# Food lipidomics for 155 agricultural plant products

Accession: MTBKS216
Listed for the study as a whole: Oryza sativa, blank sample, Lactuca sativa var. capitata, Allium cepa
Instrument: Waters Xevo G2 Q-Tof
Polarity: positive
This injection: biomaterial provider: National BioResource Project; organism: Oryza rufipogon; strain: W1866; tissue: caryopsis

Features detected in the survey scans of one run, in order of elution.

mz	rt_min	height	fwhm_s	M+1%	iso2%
171.1501	13.10	1.3e3	9	-	-
201.1115	13.10	8.2e2	2	-	-
141.0923	13.10	7.9e2	6	-	-
229.1030	13.10	7.2e2	2	-	-
229.1409	13.10	1.1e3	6	-	-
225.1079	13.10	9.2e2	3	-	-
115.0748	13.10	6.9e2	3	-	-
211.1339	13.10	1.8e3	3	-	-
190.9572	13.10	1.2e3	10	-	-
151.0972	13.10	5.9e2	6	-	-
241.1467	13.11	6.9e2	4	-	-
279.1573	13.11	7.8e2	3	-	-
391.2890	13.12	6.5e2	3	-	-
267.1192	13.12	7.2e2	3	-	-
267.1510	13.12	5.9e2	3	-	-
195.1002	13.13	8.2e2	4	-	-
134.1171	13.13	6.2e2	5	-	-
258.1194	13.14	7.8e2	2	-	-
185.1164	13.14	6.7e2	2	-	-
213.1135	13.15	1.3e3	8	-	-
229.1085	13.15	6.4e2	9	-	-
201.1106	13.15	9.5e2	2	-	-
145.9848	13.15	7.9e2	2	-	-
215.1218	13.15	7.8e2	5	-	-
101.0609	13.15	6.1e2	19	-	-
260.1489	13.17	1.0e3	12	-	-
195.1240	13.17	8.6e2	3	-	-
288.1812	13.17	6.8e2	2	28	-
228.1932	13.18	9.8e2	7	-	-
223.1331	13.18	9.0e2	4	-	-
185.1218	13.18	8.8e2	2	-	-
151.1027	13.18	8.5e2	4	-	-
211.0961	13.19	7.3e2	7	-	-
302.1949	13.19	6.4e2	6	-	-
267.1202	13.19	5.9e2	5	-	-
245.1381	13.20	6.5e2	7	-	-
248.1441	13.21	1.1e3	3	-	-
115.0737	13.21	6.9e2	10	-	-
271.1526	13.21	6.4e2	8	-	-
130.1598	13.21	6.1e2	13	-	-
119.0907	13.22	7.7e2	19	-	-
129.1058	13.23	6.3e2	5	-	-
155.1066	13.24	1.1e3	12	-	-
229.1377	13.24	8.9e2	5	-	-
195.1040	13.24	6.5e2	3	-	-
237.1482	13.25	7.1e2	6	-	-
391.2800	13.25	6.8e2	12	-	-
103.9562	13.26	1.8e3	28	-	-
239.1265	13.26	1.0e3	8	-	-
269.1355	13.26	8.9e2	7	-	-
139.0473	13.26	8.5e2	8	-	-
274.1655	13.26	7.3e2	14	-	-
111.0817	13.26	5.9e2	20	-	-
165.0906	13.26	8.3e2	15	-	-
153.0913	13.27	9.9e2	7	-	-
225.1063	13.27	7.7e2	5	-	-
251.1305	13.27	6.5e2	2	-	-
201.1131	13.28	7.7e2	7	-	-
173.0812	13.28	7.5e2	4	-	-
157.0869	13.29	1.1e3	24	-	-
223.1394	13.29	6.6e2	4	-	-
139.0507	13.30	9.5e2	19	-	-
187.0989	13.30	7.4e2	6	-	-
229.1041	13.30	7.1e2	3	-	-
267.1328	13.30	6.3e2	5	-	-
276.1778	13.31	6.4e2	3	-	-
251.1261	13.31	6.2e2	3	-	-
201.1158	13.32	1.1e3	3	-	-
228.1318	13.32	7.2e2	3	-	-
179.1080	13.32	6.0e2	11	-	-
229.1440	13.34	1.3e3	15	-	-
251.1814	13.34	8.4e2	6	-	-
245.1406	13.34	5.9e2	4	-	-
195.1004	13.35	6.8e2	7	-	-
262.1640	13.36	8.9e2	17	-	-
244.1610	13.36	6.7e2	4	-	-
209.1192	13.36	1.1e3	16	-	-
195.1426	13.36	6.2e2	6	-	-
139.0764	13.37	6.1e2	5	-	-
267.1605	13.37	6.1e2	14	-	-
269.1437	13.38	8.8e2	3	-	-
267.1560	13.38	8.0e2	8	-	-
258.1159	13.38	5.9e2	4	-	-
105.9548	13.39	8.9e2	19	-	-
129.1001	13.39	8.9e2	6	-	-
171.1525	13.39	8.8e2	6	-	-
185.0807	13.39	7.0e2	4	-	-
239.1330	13.40	8.9e2	2	-	-
199.0938	13.40	6.8e2	3	-	-
199.1381	13.40	6.1e2	2	-	-
151.1020	13.40	5.8e2	4	-	-
279.1573	13.41	1.1e3	2	-	-
271.1511	13.41	8.8e2	2	-	-
241.1433	13.41	7.5e2	7	-	-
211.0968	13.42	7.7e2	6	-	-
188.9569	13.43	1.1e3	2	-	-
213.1105	13.43	1.1e3	3	-	-
255.1630	13.43	9.4e2	4	-	-
253.1474	13.43	7.6e2	2	-	-
115.0794	13.43	7.2e2	3	-	-
290.1657	13.43	7.1e2	3	-	-
318.1910	13.43	7.0e2	3	-	-
165.0939	13.44	7.9e2	11	-	-
195.1416	13.44	5.8e2	3	-	-
195.1383	13.45	7.9e2	3	-	-
241.1069	13.45	7.2e2	2	-	-
179.1051	13.45	8.5e2	3	-	-
241.1475	13.45	7.6e2	7	-	-
239.1282	13.45	7.3e2	2	-	-
187.0968	13.45	7.0e2	3	-	-
183.1044	13.46	1.6e3	3	-	-
251.1893	13.46	7.7e2	5	-	-
195.1012	13.46	7.2e2	2	-	-
267.1225	13.46	6.3e2	6	-	-
288.1817	13.46	1.2e3	19	-	-
274.1649	13.46	8.1e2	4	-	-
318.1979	13.46	6.7e2	1	-	-
139.0551	13.46	6.5e2	2	-	-
215.1320	13.46	6.1e2	2	-	-
167.1089	13.47	1.0e3	12	-	-
269.1782	13.47	6.7e2	3	-	-
169.1226	13.48	7.0e2	1	-	-
251.1825	13.48	1.3e3	2	-	-
225.1108	13.48	1.1e3	12	-	-
245.1368	13.48	7.6e2	5	-	-
244.1539	13.48	7.4e2	6	-	-
185.1187	13.48	1.6e3	2	-	-
213.1169	13.48	1.4e3	1	-	-
212.1344	13.48	6.4e2	2	-	-
127.0749	13.49	7.0e2	6	-	-
311.1492	13.49	6.1e2	2	-	-
267.1541	13.49	1.1e3	2	-	-
230.1411	13.49	7.5e2	3	-	-
215.1259	13.49	6.2e2	4	-	-
260.1468	13.50	8.7e2	2	-	-
228.1926	13.50	7.1e2	3	-	-
283.1498	13.50	7.0e2	6	-	-
170.0906	13.51	9.8e2	2	-	-
253.1420	13.51	1.2e3	3	-	-
213.1511	13.51	9.1e2	3	-	-
129.0972	13.51	8.1e2	4	-	-
195.1034	13.51	7.6e2	4	-	-
145.9861	13.51	6.4e2	5	-	-
229.1958	13.51	6.2e2	2	-	-
255.1584	13.51	8.7e2	2	-	-
129.1051	13.52	8.6e2	4	-	-
227.1995	13.52	6.4e2	1	-	-
190.9586	13.52	1.7e3	19	-	-
269.1432	13.52	8.4e2	4	-	-
276.1735	13.52	7.5e2	3	-	-
253.1817	13.52	7.4e2	2	-	-
193.1238	13.52	6.5e2	6	-	-
201.1102	13.52	6.3e2	5	-	-
157.0876	13.53	1.3e3	4	-	-
187.0995	13.53	7.2e2	3	-	-
183.1029	13.53	1.6e3	4	-	-
151.0988	13.53	9.0e2	5	-	-
245.1503	13.53	7.6e2	2	-	-
257.1413	13.53	6.2e2	8	-	-
213.1141	13.54	8.4e2	2	-	-
274.1725	13.54	7.7e2	2	-	-
229.1084	13.54	6.5e2	4	-	-
181.1226	13.54	6.3e2	2	-	-
271.1906	13.54	6.1e2	5	-	-
241.1434	13.55	1.1e3	3	-	-
188.9601	13.55	1.7e3	10	-	-
213.1126	13.55	1.5e3	6	-	-
113.0593	13.55	1.0e3	2	-	-
225.1503	13.55	8.4e2	1	-	-
185.0861	13.55	7.6e2	3	-	-
302.1883	13.55	8.6e2	2	-	-
241.1058	13.55	6.4e2	2	-	-
235.1605	13.55	6.1e2	2	-	-
228.1341	13.55	5.9e2	9	-	-
283.1205	13.56	7.7e2	3	-	-
239.1244	13.56	6.1e2	1	-	-
228.1967	13.56	1.3e3	15	-	-
181.1264	13.56	7.5e2	2	-	-
223.1349	13.56	7.3e2	4	-	-
195.1373	13.57	8.2e2	3	-	-
269.1364	13.57	7.7e2	3	-	-
185.0812	13.57	7.2e2	5	-	-
258.1395	13.57	7.2e2	2	-	-
274.1665	13.57	6.8e2	2	-	-
129.0935	13.57	8.4e2	1	-	-
251.1883	13.57	7.7e2	5	-	-
243.1603	13.57	6.9e2	2	-	-
127.0768	13.57	6.8e2	7	-	-
273.1742	13.58	7.8e2	2	-	-
267.1174	13.58	7.2e2	3	-	-
199.0994	13.58	1.3e3	2	-	-
155.0723	13.58	7.0e2	2	-	-
225.1139	13.58	1.3e3	9	-	-
245.1399	13.58	1.0e3	2	23	-
167.1044	13.58	9.4e2	1	-	-
129.1037	13.58	7.5e2	3	-	-
153.0888	13.59	6.4e2	3	-	-
157.0920	13.59	1.3e3	1	-	-
153.0955	13.59	7.6e2	2	-	-
269.1810	13.59	6.6e2	3	-	-
